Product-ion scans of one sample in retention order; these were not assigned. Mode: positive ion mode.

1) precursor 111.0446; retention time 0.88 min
(98.4302,4), (111.0437,100)

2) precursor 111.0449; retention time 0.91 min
(111.0224,9), (111.0460,100), (111.0780,11)

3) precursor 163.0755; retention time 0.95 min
(105.0342,77), (106.0312,18), (145.0709,36), (163.0730,100)

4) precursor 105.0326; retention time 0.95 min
(104.1024,42), (104.9872,13), (105.0358,100)

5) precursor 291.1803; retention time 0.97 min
(85.1032,14), (157.0814,100), (158.8055,3), (160.1017,15), (181.0326,11), (230.0844,13), (247.1450,8), (249.2294,17), (253.0116,8), (255.0950,26), (257.0965,13), (278.7858,4), (287.1567,13), (289.1071,13), (289.1447,14), (289.2126,10)

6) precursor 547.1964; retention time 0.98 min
(145.0327,2), (186.1402,2), (203.0584,3), (233.0838,17), (234.0796,7), (235.1265,3), (316.9355,2), (337.0226,4), (337.1046,100), (338.0659,8), (338.1074,20), (339.0567,2), (339.0855,2), (339.1189,3), (341.3637,2), (365.1352,3), (511.1355,2), (527.0248,2)

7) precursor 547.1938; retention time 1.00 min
(95.9410,2), (132.1033,3), (233.0745,23), (234.0837,3), (270.0144,3), (271.0783,3), (286.0725,3), (321.2079,3), (337.0422,8), (337.1042,100), (337.9208,3), (338.1097,23), (339.1116,4), (365.1268,3), (366.1446,2), (367.0739,2), (528.4142,2), (532.1635,3)

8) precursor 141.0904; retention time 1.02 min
(81.0689,18), (95.0927,21), (97.0663,17), (99.0661,16), (113.0602,17), (123.0406,11), (141.0942,100)

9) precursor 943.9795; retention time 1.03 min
(181.0892,59), (193.9485,30), (221.0749,88), (368.1647,64), (436.7269,85), (442.4705,71), (545.9202,95), (571.1996,83), (650.0027,100), (700.8017,32), (766.2236,81), (767.0010,75), (771.7513,93), (878.7358,66), (884.8324,56), (903.9694,95), (939.4535,61), (942.2166,66)

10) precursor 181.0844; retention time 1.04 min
(135.0836,5), (139.0714,9), (141.9617,13), (163.1093,10), (177.9629,17), (181.0823,100)

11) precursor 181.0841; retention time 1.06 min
(97.0625,15), (103.0683,21), (123.0412,12), (125.0632,15), (157.9767,13), (159.9545,15), (163.0790,14), (163.1503,12), (164.1097,9), (165.1156,22), (181.0815,100)

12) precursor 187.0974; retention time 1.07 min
(81.0671,21), (97.0573,27), (109.0685,21), (125.0989,28), (126.1399,13), (127.0686,14), (141.0425,26), (141.0904,33), (141.1202,20), (142.1012,56), (163.9670,30), (169.0883,100), (170.0898,42)

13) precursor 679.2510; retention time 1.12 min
(163.0892,2), (302.0413,1), (337.1044,51), (338.1096,12), (339.0796,2), (340.1197,1), (353.0819,2), (361.1908,2), (363.2070,2), (363.7730,2), (365.0627,10), (365.1346,100), (365.2161,2), (366.0647,2), (366.0903,3), (366.1441,18), (367.0319,2), (367.1426,7)

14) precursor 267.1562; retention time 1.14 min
(125.0969,15), (149.1376,18), (179.0785,15), (209.0820,44), (231.2156,28), (245.0162,22), (247.2343,26), (248.2349,22), (249.1498,29), (261.0216,31), (263.0800,5), (265.1315,16), (265.2516,19), (267.1567,100)

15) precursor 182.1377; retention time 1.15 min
(97.0567,28), (98.9694,24), (103.0516,29), (105.0664,21), (123.0804,25), (125.0601,28), (133.0826,26), (137.0955,30), (147.1149,27), (159.9626,21), (163.1060,37), (165.0663,20), (165.1170,100), (177.9776,21)

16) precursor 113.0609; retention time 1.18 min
(113.0613,100)

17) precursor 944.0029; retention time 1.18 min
(228.9193,10), (337.0105,10), (338.9319,10), (442.9985,9), (480.4838,8), (489.0438,6), (509.0360,8), (533.0717,9), (646.5963,3), (708.8548,7), (746.9421,10), (828.0491,7), (943.9999,100)

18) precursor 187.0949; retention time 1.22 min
(95.0855,6), (109.0946,3), (123.0670,5), (141.0980,9), (163.9626,7), (169.0887,11), (171.0212,2), (171.0655,9), (187.0929,100)

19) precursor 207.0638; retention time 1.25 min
(105.0341,23), (111.0868,21), (171.0643,13), (179.0037,4), (207.0625,100)

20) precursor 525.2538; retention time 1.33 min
(233.0854,5), (245.0477,4), (245.0764,5), (247.0878,5), (291.0897,4), (315.1843,6), (318.0240,4), (321.0957,5), (335.0507,5), (337.0916,17), (339.1065,4), (339.2271,7), (365.0626,10), (365.0770,11), (365.1357,100), (366.1367,34), (401.1828,4), (523.1507,5)

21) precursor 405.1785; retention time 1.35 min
(164.0761,10), (181.0113,11), (199.0565,9), (217.0681,26), (227.0533,9), (243.0627,12), (245.0717,100), (247.0581,10), (247.0770,11), (261.0461,12), (263.0684,33), (265.0894,9), (271.1227,10), (301.1125,12), (359.0845,15), (359.1808,16), (360.1695,9), (403.1509,13)

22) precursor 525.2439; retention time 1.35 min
(173.0367,5), (173.0755,4), (239.0112,4), (247.0919,7), (252.0485,5), (263.0828,5), (282.9559,4), (283.1234,4), (337.1116,14), (338.1062,7), (365.0485,8), (365.1344,100), (366.1393,30), (367.1038,6), (367.1424,5), (430.1247,4), (481.3180,6), (483.3120,5)

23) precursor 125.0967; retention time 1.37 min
(107.0832,37), (125.0953,100)

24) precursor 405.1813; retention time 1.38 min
(149.0615,11), (163.0768,12), (180.0905,19), (181.0512,15), (217.0829,31), (228.0639,16), (234.0712,17), (234.1178,12), (235.0687,17), (243.0457,11), (244.0351,12), (245.0652,100), (246.0727,12), (247.0845,14), (263.0819,40), (265.0825,13), (337.1015,11), (359.1681,34)

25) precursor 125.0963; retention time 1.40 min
(102.9701,20), (107.0803,33), (125.0990,100)

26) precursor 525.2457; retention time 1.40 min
(183.1030,4), (194.8952,3), (245.0298,4), (247.0798,5), (263.0569,4), (289.0302,3), (291.1010,3), (337.0749,4), (337.1059,17), (338.1086,8), (359.1903,4), (365.0570,8), (365.1352,100), (366.0170,3), (366.0661,5), (366.1326,30), (367.1444,3), (457.1179,3)

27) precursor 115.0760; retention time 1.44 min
(93.0311,13), (115.0773,100)

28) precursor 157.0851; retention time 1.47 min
(97.0676,19), (111.0732,5), (125.0005,26), (141.0875,23), (157.0835,100)

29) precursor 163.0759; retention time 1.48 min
(89.0280,7), (105.0323,30), (163.0729,100)

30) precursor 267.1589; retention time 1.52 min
(125.0653,54), (137.1409,69), (153.0556,50), (181.8091,43), (191.1819,50), (233.1343,100), (245.0358,89), (249.1481,51), (263.0876,77)

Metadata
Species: Homo sapiens
MS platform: maXis
Study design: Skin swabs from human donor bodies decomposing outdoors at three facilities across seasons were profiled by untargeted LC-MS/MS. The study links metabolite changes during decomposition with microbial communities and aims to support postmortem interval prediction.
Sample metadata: material: skin swab; treatment: decomposition of donor body outdoors; extract: 80% methanol; clinical group: deceased; method: reverse phase C18, positive ESI, maXis II
Data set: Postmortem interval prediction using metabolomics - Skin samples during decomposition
